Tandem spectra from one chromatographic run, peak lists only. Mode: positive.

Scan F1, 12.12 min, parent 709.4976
strong (>30%): 642.5167 641.5131
medium (5-30%): 706.1380 643.5146 573.4867
weak (<5%): 707.4453 706.5619 706.4768 599.5059

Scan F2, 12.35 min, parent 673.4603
strong (>30%): 606.4794 605.4749
medium (5-30%): 607.4788 573.4784 439.3752 405.3029 384.3270 383.3148 99.0801

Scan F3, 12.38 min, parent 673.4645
strong (>30%): 606.4785 605.4757
medium (5-30%): 607.4818 573.4861 411.3473 383.3156 355.2809

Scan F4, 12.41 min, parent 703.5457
strong (>30%): 703.5504
medium (5-30%): 559.4322 503.3688 383.3136 322.2413 321.2424
weak (<5%): 237.1446

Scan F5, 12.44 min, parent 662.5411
strong (>30%): 662.5399 383.3156
medium (5-30%): 573.4807 552.5074 551.5001 411.3462 405.2983 384.3176 355.2817 239.2349

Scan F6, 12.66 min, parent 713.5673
strong (>30%): 713.5702 644.5290 643.5266
medium (5-30%): 603.5275 599.5010 574.4814 573.4860 431.3180 409.3324
weak (<5%): 645.5397

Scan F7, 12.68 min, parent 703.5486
strong (>30%): 703.5482
medium (5-30%): 503.3681 439.3760 265.1749
weak (<5%): 504.3797 481.3848 461.3665 293.2104 237.1448 183.1755

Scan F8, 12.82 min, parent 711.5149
strong (>30%): 644.5306 643.5237
medium (5-30%): 645.5271 573.4849 90.9750
weak (<5%): 574.4854 459.1866 437.2071 339.2847

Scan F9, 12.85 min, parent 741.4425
strong (>30%): 741.4451 599.5027 461.2031
medium (5-30%): 600.5069 462.2059
weak (<5%): 739.4274 601.5081 337.2710 142.9470 124.9360

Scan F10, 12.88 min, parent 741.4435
strong (>30%): 741.4430 599.5038 461.2024
medium (5-30%): 600.5069 462.2117
weak (<5%): 739.4276 601.5134 306.2809 142.9467 124.9373

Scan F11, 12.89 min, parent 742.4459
strong (>30%): 742.4462 600.5062 599.5028 461.2042
medium (5-30%): 739.4320 601.5068 462.2081 337.2706 142.9459 124.9357

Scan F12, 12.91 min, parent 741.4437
strong (>30%): 741.4433 599.5037 461.2034
medium (5-30%): 600.5061 462.2047 142.9469
weak (<5%): 739.4275 601.5088 337.2726 124.9358

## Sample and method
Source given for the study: food metagenome
Instrument: maXis
Run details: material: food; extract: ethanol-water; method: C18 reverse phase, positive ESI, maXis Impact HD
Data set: GFOP - Food - Plate1-26;28
